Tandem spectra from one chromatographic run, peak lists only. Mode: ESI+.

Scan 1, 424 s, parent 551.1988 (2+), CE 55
[84.081, 9] | [129.103, 6] | [178.078, 39] | [179.086, 100] | [180.089, 12] | [272.092, 7] | [315.117, 3] | [395.198, 3] | [406.177, 4] | [426.149, 6]

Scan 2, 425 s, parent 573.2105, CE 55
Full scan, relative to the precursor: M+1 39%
[70.066, 3] | [84.081, 3] | [178.078, 74] | [179.086, 100] | [180.089, 14] | [205.894, 4] | [272.092, 9] | [304.879, 2] | [406.177, 3] | [426.147, 3]

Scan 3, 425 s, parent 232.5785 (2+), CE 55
[152.965, 14] | [170.976, 12] | [178.078, 69] | [179.086, 100] | [180.089, 13] | [208.955, 58] | [226.966, 11] | [242.081, 30] | [260.092, 15] | [304.871, 19]

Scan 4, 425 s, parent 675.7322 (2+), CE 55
[178.078, 46] | [179.086, 100] | [180.089, 12] | [211.076, 3] | [272.092, 13] | [315.116, 4] | [321.124, 4] | [364.166, 3] | [406.177, 8] | [426.149, 8]

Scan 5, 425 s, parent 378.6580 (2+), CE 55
[79.055, 6] | [81.071, 12] | [110.072, 6] | [123.117, 6] | [132.102, 8] | [178.078, 51] | [179.086, 100] | [180.089, 18] | [202.108, 8] | [351.185, 5]

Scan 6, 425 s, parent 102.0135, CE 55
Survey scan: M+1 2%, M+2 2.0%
[60.987, 12] | [78.998, 28] | [97.008, 100] | [99.012, 1] | [102.014, 2]

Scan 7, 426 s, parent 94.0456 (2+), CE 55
[91.002, 52] | [92.000, 21] | [102.510, 20] | [121.958, 48] | [123.955, 19] | [130.959, 55] | [132.956, 19] | [148.969, 100] | [150.966, 37] | [171.985, 22]

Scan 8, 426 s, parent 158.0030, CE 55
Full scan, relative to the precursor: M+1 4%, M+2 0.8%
[60.987, 3] | [63.003, 1] | [78.998, 40] | [97.008, 100] | [102.014, 1] | [106.992, 39] | [120.024, 8] | [125.003, 54] | [130.008, 5] | [148.019, 4]

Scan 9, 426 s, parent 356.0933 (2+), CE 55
[70.066, 3] | [84.081, 6] | [112.113, 3] | [155.118, 4] | [178.078, 69] | [179.086, 100] | [180.089, 18] | [202.107, 3] | [206.476, 4] | [227.048, 3]

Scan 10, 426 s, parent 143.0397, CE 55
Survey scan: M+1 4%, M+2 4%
[59.979, 9] | [68.054, 12] | [78.998, 34] | [84.960, 42] | [97.008, 100] | [112.113, 12] | [120.024, 84] | [129.035, 11] | [138.034, 100]

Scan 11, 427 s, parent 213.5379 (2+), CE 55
[56.966, 22] | [85.040, 7] | [134.979, 7] | [152.989, 10] | [164.990, 6] | [176.005, 12] | [178.021, 9] | [178.078, 88] | [179.086, 100] | [180.089, 14]

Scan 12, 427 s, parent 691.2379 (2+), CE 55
[155.118, 8] | [178.078, 52] | [179.086, 100] | [180.089, 12] | [202.367, 7] | [304.874, 5] | [309.150, 4] | [325.146, 5] | [374.178, 6] | [392.188, 9]

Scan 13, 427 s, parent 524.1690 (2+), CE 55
[110.072, 3] | [127.087, 3] | [178.078, 45] | [179.086, 100] | [180.089, 18] | [272.092, 5] | [315.116, 2] | [346.120, 2] | [406.177, 2] | [426.150, 3]

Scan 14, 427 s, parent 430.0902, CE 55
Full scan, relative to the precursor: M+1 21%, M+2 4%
[134.040, 13] | [144.024, 11] | [146.039, 62] | [162.034, 24] | [178.078, 57] | [179.086, 100] | [180.027, 36] | [181.011, 15] | [183.027, 8] | [190.012, 24]

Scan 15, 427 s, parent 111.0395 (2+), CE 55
[68.953, 100] | [70.943, 33] | [86.993, 22] | [96.531, 74] | [100.025, 34] | [101.026, 19] | [105.004, 69] | [105.537, 18] | [108.039, 23] | [207.387, 22]

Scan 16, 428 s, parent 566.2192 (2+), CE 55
[84.081, 2] | [178.078, 51] | [179.086, 100] | [180.089, 11] | [309.151, 2] | [325.146, 2] | [350.178, 2] | [374.178, 2] | [392.188, 4] | [458.148, 2]

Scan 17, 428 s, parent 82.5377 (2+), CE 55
[55.055, 13] | [56.966, 100] | [67.511, 19] | [71.030, 72] | [72.029, 9] | [76.516, 11] | [79.019, 13] | [80.035, 19] | [82.538, 18] | [100.025, 17]

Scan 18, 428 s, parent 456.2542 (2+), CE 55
[70.066, 27] | [86.097, 3] | [110.072, 19] | [165.070, 3] | [178.078, 41] | [178.134, 4] | [179.086, 100] | [180.089, 19] | [182.056, 2] | [229.155, 4]

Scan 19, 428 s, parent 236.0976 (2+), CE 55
[56.966, 10] | [166.074, 12] | [178.078, 61] | [179.086, 100] | [180.089, 19] | [181.076, 19] | [192.003, 15] | [205.602, 11] | [227.082, 11] | [244.115, 12]

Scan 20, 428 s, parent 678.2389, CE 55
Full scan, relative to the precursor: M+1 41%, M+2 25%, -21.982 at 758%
[135.053, 11] | [178.078, 76] | [179.086, 100] | [180.089, 21] | [220.106, 16] | [234.121, 8] | [248.137, 11] | [279.179, 40] | [390.211, 27] | [456.173, 10]

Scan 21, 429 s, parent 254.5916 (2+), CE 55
[163.039, 35] | [165.070, 5] | [178.078, 8] | [179.086, 14] | [181.076, 40] | [197.039, 6] | [202.262, 10] | [209.071, 10] | [227.082, 100] | [304.873, 7]

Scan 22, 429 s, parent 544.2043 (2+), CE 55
[84.081, 2] | [127.087, 2] | [155.118, 4] | [178.078, 49] | [179.086, 100] | [180.089, 10] | [309.151, 3] | [325.146, 3] | [374.178, 3] | [392.189, 2]

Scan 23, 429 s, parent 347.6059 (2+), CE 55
[178.078, 62] | [179.086, 100] | [180.089, 10] | [211.076, 4] | [229.087, 3] | [254.082, 4] | [266.118, 2] | [272.092, 14] | [315.117, 4] | [426.148, 3]

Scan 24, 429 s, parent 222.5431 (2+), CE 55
[91.055, 12] | [150.977, 14] | [166.971, 12] | [178.078, 89] | [178.971, 93] | [179.086, 100] | [225.043, 69] | [227.022, 30] | [242.081, 20] | [260.092, 18]

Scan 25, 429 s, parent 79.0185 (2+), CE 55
[56.966, 57] | [60.987, 7] | [67.511, 9] | [76.516, 16] | [85.521, 13] | [88.024, 8] | [90.948, 9] | [95.050, 15] | [97.008, 100] | [120.024, 17]

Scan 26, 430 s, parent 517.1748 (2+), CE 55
[84.081, 3] | [178.078, 55] | [179.086, 100] | [180.089, 14] | [204.475, 3] | [304.876, 3] | [309.151, 5] | [350.177, 3] | [374.176, 4] | [392.188, 6]

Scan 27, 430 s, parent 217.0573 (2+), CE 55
[56.966, 11] | [86.097, 24] | [138.995, 8] | [152.002, 10] | [170.013, 29] | [178.078, 53] | [179.086, 100] | [180.089, 12] | [188.023, 10] | [206.034, 7]

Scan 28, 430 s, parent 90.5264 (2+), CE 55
[56.966, 48] | [68.953, 100] | [72.938, 20] | [76.516, 22] | [87.005, 20] | [96.010, 15] | [107.061, 11] | [107.476, 12] | [113.964, 89] | [131.975, 26]

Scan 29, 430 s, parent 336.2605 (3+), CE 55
[81.071, 74] | [84.081, 55] | [102.092, 83] | [114.566, 28] | [123.117, 68] | [145.050, 70] | [179.086, 46] | [202.108, 100] | [204.341, 29] | [283.264, 69]

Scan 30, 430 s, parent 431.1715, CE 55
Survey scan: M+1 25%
[84.081, 2] | [110.072, 6] | [136.087, 2] | [146.040, 4] | [178.078, 60] | [179.086, 100] | [180.027, 2] | [180.089, 10] | [203.113, 2] | [304.868, 2]

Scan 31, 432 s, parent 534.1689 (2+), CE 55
[84.081, 2] | [178.078, 56] | [179.086, 100] | [180.089, 12] | [202.822, 6] | [304.865, 3] | [309.151, 3] | [325.145, 3] | [374.177, 4] | [392.189, 6]

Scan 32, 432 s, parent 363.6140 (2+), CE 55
[178.078, 70] | [179.086, 100] | [180.089, 13] | [202.218, 5] | [281.155, 4] | [299.166, 4] | [309.151, 4] | [350.177, 4] | [374.177, 4] | [392.189, 6]

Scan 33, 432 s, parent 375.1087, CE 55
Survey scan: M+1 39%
[60.974, 3] | [79.055, 3] | [84.081, 5] | [123.117, 3] | [145.050, 4] | [153.041, 3] | [178.078, 91] | [179.086, 100] | [180.089, 17] | [262.724, 3]

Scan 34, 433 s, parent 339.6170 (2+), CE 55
[112.113, 5] | [121.102, 8] | [133.101, 4] | [147.117, 6] | [175.112, 4] | [178.078, 60] | [179.086, 100] | [180.089, 10] | [202.319, 5] | [283.170, 5]

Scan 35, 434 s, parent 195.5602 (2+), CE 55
[109.959, 20] | [116.002, 28] | [134.013, 34] | [145.029, 18] | [166.971, 18] | [167.086, 62] | [177.070, 15] | [178.078, 60] | [179.086, 100] | [180.089, 15]

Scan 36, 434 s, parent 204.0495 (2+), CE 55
[56.966, 54] | [120.045, 16] | [149.023, 8] | [150.008, 7] | [178.078, 58] | [179.086, 100] | [180.018, 3] | [180.089, 17] | [180.961, 5] | [304.882, 5]

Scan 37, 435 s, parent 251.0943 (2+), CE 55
[178.078, 76] | [178.972, 9] | [179.086, 100] | [180.089, 12] | [182.050, 12] | [193.065, 10] | [215.034, 4] | [254.081, 6] | [256.097, 25] | [274.108, 16]

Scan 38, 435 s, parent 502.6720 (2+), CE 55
[178.078, 46] | [179.086, 100] | [180.089, 11] | [272.092, 8] | [309.151, 9] | [325.145, 5] | [374.177, 8] | [392.188, 9] | [406.177, 6] | [426.149, 7]

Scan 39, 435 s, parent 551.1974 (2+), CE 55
[84.081, 2] | [178.078, 42] | [179.086, 100] | [180.089, 12] | [272.092, 6] | [315.116, 3] | [392.189, 2] | [394.196, 3] | [406.177, 4] | [426.147, 4]

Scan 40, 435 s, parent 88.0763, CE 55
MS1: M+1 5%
[58.078, 1] | [60.904, 1] | [60.950, 1] | [70.066, 1] | [72.045, 2] | [74.082, 1] | [88.076, 100]

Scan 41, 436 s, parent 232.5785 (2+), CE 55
[56.966, 19] | [151.033, 52] | [152.965, 23] | [170.976, 22] | [178.078, 62] | [179.086, 82] | [202.505, 18] | [208.955, 100] | [226.966, 27] | [227.009, 24]

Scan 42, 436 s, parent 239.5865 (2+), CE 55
[56.966, 6] | [84.960, 7] | [167.086, 8] | [178.078, 77] | [179.086, 100] | [180.089, 18] | [187.076, 6] | [189.055, 6] | [231.066, 7] | [256.097, 12]

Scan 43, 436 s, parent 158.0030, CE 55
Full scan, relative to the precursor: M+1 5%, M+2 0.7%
[60.987, 3] | [78.998, 36] | [97.008, 100] | [102.014, 2] | [106.992, 37] | [120.024, 7] | [125.003, 54] | [130.008, 4] | [148.019, 4]

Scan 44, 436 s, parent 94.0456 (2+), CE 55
[80.932, 16] | [91.002, 55] | [102.510, 16] | [121.958, 62] | [123.955, 20] | [130.959, 66] | [132.955, 19] | [148.969, 100] | [150.966, 34] | [171.985, 21]

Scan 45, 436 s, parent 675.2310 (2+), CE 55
[178.078, 46] | [179.086, 100] | [180.089, 9] | [272.092, 13] | [295.145, 3] | [315.117, 5] | [321.124, 3] | [364.166, 4] | [406.176, 8] | [426.149, 10]

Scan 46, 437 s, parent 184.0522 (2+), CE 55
[56.966, 49] | [84.081, 17] | [84.960, 40] | [99.056, 32] | [105.034, 14] | [113.964, 14] | [116.002, 18] | [134.013, 19] | [178.078, 79] | [179.086, 100]

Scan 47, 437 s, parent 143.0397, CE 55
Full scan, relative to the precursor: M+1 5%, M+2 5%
[60.987, 13] | [78.998, 35] | [84.960, 21] | [97.008, 82] | [102.014, 10] | [120.024, 92] | [124.151, 6] | [136.055, 7] | [138.034, 100]

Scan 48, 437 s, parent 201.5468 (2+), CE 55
[70.066, 100] | [84.082, 16] | [86.097, 11] | [113.964, 11] | [131.975, 15] | [155.900, 11] | [160.055, 64] | [178.066, 34] | [179.086, 16] | [184.076, 12]

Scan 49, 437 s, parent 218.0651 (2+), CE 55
[56.966, 7] | [142.018, 5] | [170.013, 9] | [176.060, 5] | [178.078, 71] | [179.086, 100] | [180.089, 19] | [185.060, 7] | [187.076, 10] | [203.144, 7]

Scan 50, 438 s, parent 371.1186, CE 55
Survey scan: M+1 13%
[108.024, 28] | [120.024, 7] | [122.040, 9] | [138.034, 9] | [149.050, 84] | [150.034, 32] | [175.030, 10] | [178.078, 54] | [179.086, 100] | [180.089, 14]

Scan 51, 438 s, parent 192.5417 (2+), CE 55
[56.966, 56] | [97.008, 20] | [107.960, 71] | [108.024, 55] | [120.024, 21] | [122.040, 23] | [165.070, 27] | [178.078, 58] | [179.086, 100] | [202.203, 23]

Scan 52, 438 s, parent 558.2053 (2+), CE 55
[178.078, 45] | [179.086, 100] | [180.089, 11] | [266.118, 2] | [272.092, 10] | [315.117, 3] | [321.124, 2] | [364.167, 2] | [406.177, 7] | [426.149, 8]

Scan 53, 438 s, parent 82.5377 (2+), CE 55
[55.055, 10] | [56.966, 100] | [67.511, 22] | [71.030, 73] | [76.516, 14] | [79.019, 8] | [80.035, 19] | [82.538, 19] | [100.025, 25] | [148.969, 9]

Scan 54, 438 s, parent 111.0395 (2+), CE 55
[68.953, 100] | [69.071, 23] | [70.943, 25] | [71.313, 20] | [71.320, 21] | [96.531, 44] | [100.025, 24] | [105.004, 55] | [105.536, 25] | [203.876, 81]

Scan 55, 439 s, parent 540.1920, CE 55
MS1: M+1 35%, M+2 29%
[84.081, 5] | [178.078, 64] | [179.086, 100] | [180.089, 13] | [189.082, 6] | [227.098, 7] | [254.108, 10] | [272.119, 9] | [282.103, 7] | [300.114, 8]

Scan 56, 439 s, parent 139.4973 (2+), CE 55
[56.966, 23] | [57.071, 23] | [68.998, 20] | [69.034, 100] | [79.055, 20] | [83.050, 46] | [97.065, 34] | [121.102, 24] | [124.089, 45] | [174.985, 73]

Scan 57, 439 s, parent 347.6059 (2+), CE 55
[178.078, 64] | [179.086, 100] | [180.089, 10] | [203.228, 2] | [211.076, 4] | [229.086, 3] | [254.081, 4] | [272.092, 14] | [315.116, 4] | [426.148, 3]

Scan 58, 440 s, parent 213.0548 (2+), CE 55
[56.966, 29] | [84.081, 43] | [84.960, 17] | [85.040, 100] | [113.035, 29] | [141.070, 16] | [166.098, 19] | [178.078, 78] | [179.086, 91] | [213.055, 16]

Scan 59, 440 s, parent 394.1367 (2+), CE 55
[178.078, 55] | [179.086, 100] | [180.089, 10] | [203.396, 6] | [239.070, 8] | [241.054, 5] | [257.081, 9] | [273.045, 6] | [282.077, 8] | [300.087, 12]

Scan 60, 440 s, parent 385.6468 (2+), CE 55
[84.081, 8] | [146.072, 7] | [178.078, 42] | [179.086, 100] | [180.089, 11] | [256.097, 9] | [257.081, 5] | [274.107, 5] | [282.077, 5] | [300.087, 5]

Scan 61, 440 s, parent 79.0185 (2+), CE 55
[56.966, 83] | [63.999, 11] | [67.511, 19] | [72.938, 8] | [76.516, 23] | [79.022, 8] | [85.521, 8] | [95.050, 15] | [97.008, 100] | [120.024, 20]

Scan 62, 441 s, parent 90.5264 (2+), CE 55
[56.966, 48] | [67.511, 20] | [68.953, 100] | [72.938, 33] | [73.690, 16] | [76.516, 28] | [87.005, 29] | [113.964, 99] | [115.964, 16] | [131.974, 19]

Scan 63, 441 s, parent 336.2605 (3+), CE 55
[81.071, 40] | [84.082, 24] | [102.092, 69] | [123.117, 39] | [145.050, 31] | [178.078, 24] | [179.086, 52] | [202.108, 36] | [251.082, 100] | [283.264, 36]

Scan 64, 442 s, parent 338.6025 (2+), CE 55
[57.071, 5] | [81.071, 7] | [84.082, 6] | [121.102, 5] | [145.050, 6] | [150.007, 14] | [178.078, 67] | [179.086, 100] | [180.089, 30] | [207.338, 5]

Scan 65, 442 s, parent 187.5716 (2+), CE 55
[83.086, 26] | [88.022, 73] | [118.035, 27] | [118.066, 48] | [129.051, 24] | [178.066, 39] | [178.078, 63] | [179.086, 100] | [204.944, 21] | [304.869, 22]

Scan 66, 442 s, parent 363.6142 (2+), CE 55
[165.070, 4] | [178.078, 63] | [179.086, 100] | [180.089, 12] | [202.808, 6] | [299.166, 4] | [304.876, 4] | [350.177, 3] | [374.177, 5] | [392.188, 7]

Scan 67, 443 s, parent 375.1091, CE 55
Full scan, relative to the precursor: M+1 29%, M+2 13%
[95.061, 2] | [153.041, 3] | [154.025, 2] | [162.055, 2] | [178.078, 79] | [179.086, 100] | [180.089, 9] | [190.051, 3] | [304.862, 2] | [304.882, 2]

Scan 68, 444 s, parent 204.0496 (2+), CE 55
[56.966, 52] | [118.018, 3] | [149.024, 5] | [150.008, 5] | [168.018, 3] | [178.078, 62] | [179.086, 100] | [180.018, 3] | [180.089, 14] | [180.960, 2]

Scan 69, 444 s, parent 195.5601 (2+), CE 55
[97.992, 16] | [116.002, 31] | [134.013, 34] | [145.029, 25] | [166.971, 15] | [167.086, 46] | [177.070, 14] | [178.078, 66] | [179.086, 100] | [180.089, 14]

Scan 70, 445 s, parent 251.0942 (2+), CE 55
[178.078, 68] | [179.086, 100] | [180.089, 16] | [215.034, 8] | [238.087, 5] | [254.081, 8] | [256.097, 44] | [272.092, 5] | [274.108, 24] | [279.113, 4]

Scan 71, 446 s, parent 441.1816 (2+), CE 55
[84.082, 8] | [140.071, 9] | [178.078, 56] | [179.086, 100] | [180.089, 17] | [256.097, 13] | [257.081, 9] | [274.108, 7] | [282.077, 11] | [300.087, 15]

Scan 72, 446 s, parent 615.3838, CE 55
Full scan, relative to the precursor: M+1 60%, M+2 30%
[56.050, 3] | [70.066, 6] | [105.037, 51] | [148.043, 5] | [178.078, 40] | [179.086, 100] | [180.089, 8] | [242.248, 6] | [254.247, 3] | [304.872, 4]

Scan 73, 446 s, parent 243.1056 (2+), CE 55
[56.050, 16] | [70.066, 8] | [95.086, 11] | [178.078, 58] | [179.086, 100] | [180.089, 13] | [238.104, 8] | [240.119, 10] | [256.114, 8] | [258.130, 20]

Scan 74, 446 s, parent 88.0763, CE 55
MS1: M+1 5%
[70.066, 1] | [70.967, 1] | [72.045, 1] | [72.999, 1] | [74.023, 1] | [88.076, 100]

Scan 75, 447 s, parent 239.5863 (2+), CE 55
[56.966, 5] | [84.960, 6] | [165.070, 5] | [178.078, 71] | [179.086, 100] | [180.089, 20] | [215.034, 5] | [254.081, 5] | [256.097, 28] | [274.107, 14]

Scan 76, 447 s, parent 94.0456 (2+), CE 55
[91.002, 57] | [92.000, 19] | [102.510, 19] | [121.958, 57] | [123.955, 16] | [130.958, 63] | [132.955, 24] | [148.969, 100] | [150.966, 36] | [171.985, 23]

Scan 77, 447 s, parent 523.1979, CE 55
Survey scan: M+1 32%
[70.066, 4] | [84.081, 2] | [86.061, 4] | [110.072, 9] | [131.082, 2] | [177.070, 2] | [178.078, 62] | [179.086, 100] | [180.089, 8] | [228.114, 1]

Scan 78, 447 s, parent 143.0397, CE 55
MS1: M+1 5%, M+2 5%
[50.911, 7] | [60.987, 14] | [78.998, 29] | [84.960, 22] | [97.008, 55] | [102.014, 10] | [115.032, 7] | [119.971, 7] | [120.024, 59] | [138.034, 100]

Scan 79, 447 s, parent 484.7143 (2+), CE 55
[70.066, 20] | [84.081, 4] | [147.113, 3] | [165.070, 3] | [167.082, 3] | [178.078, 47] | [179.086, 100] | [180.089, 19] | [217.133, 4] | [262.113, 5]

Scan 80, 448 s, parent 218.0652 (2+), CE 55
[56.966, 10] | [178.078, 69] | [179.086, 100] | [180.089, 23] | [187.076, 9] | [188.071, 7] | [189.055, 16] | [202.080, 7] | [207.065, 5] | [304.877, 6]

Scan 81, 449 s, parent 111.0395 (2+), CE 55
[68.953, 100] | [69.071, 31] | [70.943, 54] | [86.993, 34] | [96.531, 99] | [100.025, 38] | [105.004, 51] | [105.537, 60] | [106.005, 29] | [211.001, 26]

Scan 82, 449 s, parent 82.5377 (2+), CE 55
[55.055, 8] | [56.966, 100] | [58.505, 6] | [67.511, 22] | [71.030, 57] | [76.516, 10] | [79.018, 8] | [80.035, 23] | [82.538, 14] | [100.025, 17]

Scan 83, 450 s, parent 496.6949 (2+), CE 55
[70.066, 3] | [84.081, 3] | [178.078, 54] | [179.086, 100] | [180.089, 14] | [203.838, 6] | [268.123, 3] | [270.140, 2] | [286.134, 5] | [304.878, 3]

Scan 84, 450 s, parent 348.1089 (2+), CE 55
[70.066, 7] | [88.076, 12] | [102.092, 9] | [178.078, 65] | [179.086, 100] | [180.089, 13] | [202.479, 5] | [272.092, 14] | [285.298, 28] | [315.116, 4]

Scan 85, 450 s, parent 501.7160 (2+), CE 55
[70.066, 6] | [84.081, 3] | [178.078, 53] | [179.086, 100] | [180.089, 13] | [230.081, 3] | [299.165, 3] | [304.872, 9] | [368.161, 3] | [392.188, 3]

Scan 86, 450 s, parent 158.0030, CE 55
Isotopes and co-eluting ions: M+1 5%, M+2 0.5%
[55.055, 4] | [60.987, 3] | [78.998, 42] | [97.008, 100] | [98.061, 4] | [106.992, 43] | [120.024, 9] | [125.003, 60] | [130.008, 4] | [148.019, 5]

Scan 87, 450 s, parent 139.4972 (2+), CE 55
[68.998, 15] | [69.034, 61] | [71.309, 15] | [83.050, 34] | [97.066, 21] | [98.898, 22] | [116.972, 32] | [174.985, 63] | [202.122, 100] | [202.133, 22]

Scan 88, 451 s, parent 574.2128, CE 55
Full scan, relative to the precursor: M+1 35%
[84.081, 7] | [178.078, 60] | [179.086, 100] | [180.089, 10] | [202.041, 6] | [228.093, 9] | [246.103, 7] | [295.087, 5] | [323.118, 14] | [334.134, 21]

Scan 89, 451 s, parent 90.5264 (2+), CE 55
[56.966, 61] | [68.189, 19] | [68.953, 79] | [72.938, 38] | [74.067, 20] | [76.516, 26] | [77.233, 19] | [87.005, 65] | [113.964, 100] | [131.974, 28]

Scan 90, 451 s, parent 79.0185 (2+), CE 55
[53.003, 6] | [56.966, 71] | [60.045, 8] | [72.938, 10] | [76.516, 23] | [85.521, 14] | [95.050, 16] | [97.008, 100] | [113.964, 9] | [120.024, 16]

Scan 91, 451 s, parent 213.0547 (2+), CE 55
[56.966, 38] | [84.960, 25] | [85.040, 30] | [141.070, 18] | [178.021, 21] | [178.078, 73] | [179.086, 100] | [180.089, 19] | [189.055, 25] | [203.240, 27]

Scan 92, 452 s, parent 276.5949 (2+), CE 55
[178.078, 86] | [179.086, 100] | [180.089, 17] | [187.003, 7] | [224.071, 5] | [241.074, 7] | [242.081, 32] | [260.092, 11] | [330.113, 14] | [348.123, 22]

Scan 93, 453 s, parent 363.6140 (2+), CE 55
[81.071, 6] | [84.081, 4] | [145.050, 5] | [178.078, 54] | [179.086, 100] | [180.089, 18] | [202.108, 4] | [202.912, 13] | [304.879, 7] | [392.188, 5]

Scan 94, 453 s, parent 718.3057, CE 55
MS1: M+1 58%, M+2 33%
[70.066, 7] | [72.082, 5] | [101.017, 26] | [140.082, 3] | [152.082, 2] | [155.118, 6] | [178.078, 53] | [179.086, 100] | [180.089, 7] | [186.070, 10]

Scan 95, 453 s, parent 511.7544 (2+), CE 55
[143.002, 11] | [170.997, 13] | [178.078, 38] | [179.086, 100] | [180.089, 22] | [189.007, 10] | [219.018, 21] | [237.029, 19] | [261.029, 14] | [279.039, 18]

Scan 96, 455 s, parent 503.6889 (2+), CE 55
[70.066, 12] | [81.071, 3] | [84.081, 3] | [130.050, 4] | [147.077, 4] | [178.078, 52] | [179.086, 100] | [180.089, 17] | [256.134, 2] | [304.875, 11]

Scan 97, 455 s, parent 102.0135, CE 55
[60.987, 11] | [78.998, 34] | [97.008, 100] | [99.012, 1] | [102.014, 2]

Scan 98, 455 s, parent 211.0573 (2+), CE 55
[56.966, 26] | [70.066, 9] | [86.097, 5] | [98.061, 5] | [150.008, 25] | [168.018, 10] | [173.023, 4] | [178.078, 56] | [179.086, 100] | [180.089, 12]

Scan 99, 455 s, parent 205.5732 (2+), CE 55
[55.055, 12] | [56.966, 34] | [88.022, 12] | [108.024, 12] | [121.029, 16] | [149.024, 100] | [178.078, 56] | [179.087, 53] | [180.045, 18] | [180.089, 30]

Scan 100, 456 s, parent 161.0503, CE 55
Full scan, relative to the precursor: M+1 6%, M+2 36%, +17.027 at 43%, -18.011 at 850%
[78.998, 4] | [84.960, 1] | [91.055, 1] | [97.008, 9] | [105.070, 2] | [118.045, 4] | [120.024, 10] | [136.055, 8] | [138.034, 100] | [161.050, 15]

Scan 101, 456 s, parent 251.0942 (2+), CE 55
[70.066, 8] | [125.071, 7] | [178.078, 72] | [178.971, 6] | [179.086, 100] | [180.089, 15] | [215.034, 6] | [254.082, 8] | [256.097, 37] | [274.108, 22]

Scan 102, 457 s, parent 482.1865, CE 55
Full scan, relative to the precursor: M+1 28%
[84.081, 8] | [95.086, 5] | [178.078, 44] | [179.086, 100] | [180.089, 16] | [242.108, 11] | [243.092, 4] | [260.119, 22] | [261.103, 3] | [304.108, 3]

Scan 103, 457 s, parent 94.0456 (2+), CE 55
[67.055, 16] | [91.002, 43] | [92.000, 15] | [121.958, 56] | [123.955, 18] | [130.958, 55] | [132.955, 21] | [148.969, 100] | [150.966, 35] | [171.985, 26]

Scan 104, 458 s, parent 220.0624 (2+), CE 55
[119.086, 11] | [120.081, 10] | [174.985, 100] | [178.078, 12] | [179.086, 20] | [198.001, 27] | [202.280, 41] | [203.143, 46] | [215.007, 11] | [304.880, 22]

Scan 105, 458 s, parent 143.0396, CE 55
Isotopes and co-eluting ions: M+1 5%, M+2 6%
[52.047, 8] | [60.987, 16] | [78.998, 31] | [84.960, 26] | [97.008, 94] | [102.014, 9] | [120.024, 87] | [128.152, 7] | [138.034, 100] | [143.040, 8]

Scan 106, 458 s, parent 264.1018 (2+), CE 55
[120.081, 17] | [178.078, 57] | [179.086, 100] | [180.089, 12] | [219.175, 9] | [241.050, 10] | [280.097, 7] | [282.113, 27] | [300.123, 12] | [305.129, 4]

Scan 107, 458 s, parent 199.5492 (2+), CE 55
[56.966, 41] | [97.008, 65] | [99.056, 44] | [106.992, 56] | [125.003, 100] | [150.008, 30] | [176.014, 27] | [178.078, 49] | [179.086, 90] | [183.113, 33]

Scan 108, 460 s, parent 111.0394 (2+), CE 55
[68.953, 100] | [68.998, 31] | [70.943, 37] | [80.569, 27] | [86.993, 40] | [88.953, 27] | [96.531, 40] | [105.004, 55] | [105.537, 52] | [108.040, 28]

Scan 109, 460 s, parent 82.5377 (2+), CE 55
[55.055, 11] | [56.966, 100] | [60.959, 6] | [67.511, 20] | [71.030, 52] | [76.516, 9] | [79.019, 8] | [80.035, 16] | [82.538, 12] | [100.025, 16]

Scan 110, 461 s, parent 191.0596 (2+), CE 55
[56.966, 46] | [105.963, 34] | [119.049, 14] | [150.008, 26] | [152.965, 9] | [168.018, 11] | [178.078, 89] | [179.086, 100] | [180.089, 15] | [208.955, 12]

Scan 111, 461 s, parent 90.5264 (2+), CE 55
[56.966, 50] | [60.849, 17] | [68.953, 100] | [71.297, 16] | [72.938, 17] | [76.516, 26] | [87.005, 26] | [88.262, 16] | [113.964, 97] | [131.975, 32]

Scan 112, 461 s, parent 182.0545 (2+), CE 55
[97.992, 24] | [116.002, 18] | [118.018, 30] | [136.028, 12] | [152.062, 19] | [153.070, 56] | [154.073, 12] | [178.078, 56] | [179.086, 100] | [180.085, 17]

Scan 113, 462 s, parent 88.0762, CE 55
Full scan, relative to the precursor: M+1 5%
[69.071, 1] | [70.066, 1] | [70.973, 1] | [70.992, 1] | [88.076, 100]

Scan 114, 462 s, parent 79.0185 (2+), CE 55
[56.966, 100] | [63.999, 16] | [68.065, 13] | [72.938, 19] | [76.516, 35] | [79.022, 19] | [85.521, 18] | [95.050, 38] | [97.008, 100] | [120.024, 28]

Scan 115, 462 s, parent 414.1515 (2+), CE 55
[84.081, 7] | [118.008, 7] | [136.019, 5] | [178.078, 55] | [179.086, 100] | [180.089, 30] | [265.086, 6] | [283.097, 11] | [308.092, 12] | [326.103, 15]

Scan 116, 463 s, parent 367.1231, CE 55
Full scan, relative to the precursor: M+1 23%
[84.960, 4] | [123.024, 10] | [143.997, 6] | [162.007, 8] | [166.029, 9] | [178.078, 36] | [179.086, 100] | [180.089, 7] | [241.054, 4] | [273.043, 6]

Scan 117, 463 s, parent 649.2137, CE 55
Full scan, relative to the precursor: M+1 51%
[108.024, 10] | [120.024, 8] | [122.040, 33] | [123.024, 6] | [134.039, 7] | [166.029, 12] | [178.078, 40] | [179.086, 100] | [180.089, 11] | [205.040, 7]

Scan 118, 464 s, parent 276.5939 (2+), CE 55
[93.070, 8] | [178.078, 77] | [179.086, 100] | [180.089, 11] | [205.709, 9] | [241.054, 12] | [242.082, 19] | [260.092, 9] | [273.044, 13] | [348.124, 11]

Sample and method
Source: Bacteroides fragilis
Acquired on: Thermo Q-Exactive HF
This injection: treatment: 13C-labelled inulin tracer; material: microbial cells; strain: ATCC 25285; method: Fmoc-derivatization-LC-HRMS; time: 24 h
Study: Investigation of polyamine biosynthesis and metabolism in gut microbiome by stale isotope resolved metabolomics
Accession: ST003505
